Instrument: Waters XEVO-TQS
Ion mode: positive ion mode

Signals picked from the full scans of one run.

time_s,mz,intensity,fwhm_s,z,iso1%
1431,144.031,5.2e6,51,-,-
1434,81.111,6.3e6,28,-,-
1434,344.953,5.6e6,63,-,-
1434,165.665,4.9e6,73,-,-
1434,344.633,4.8e6,51,-,-
1438,307.188,5.2e6,57,-,-
1438,243.051,4.8e6,22,-,-
1441,228.778,5.2e6,44,-,-
1441,146.015,4.8e6,38,-,-
1444,185.252,5.2e6,25,-,-
1447,183.396,5.8e6,19,-,-
1447,158.753,5.6e6,32,-,-
1450,344.825,5.5e6,104,-,-
1453,166.178,5.4e6,35,-,-
1456,149.663,4.7e6,19,-,-
1463,143.967,5.6e6,54,-,-
1463,158.625,5.5e6,60,-,-
1475,210.087,5.0e6,25,-,-
1485,279.216,5.7e6,25,-,-
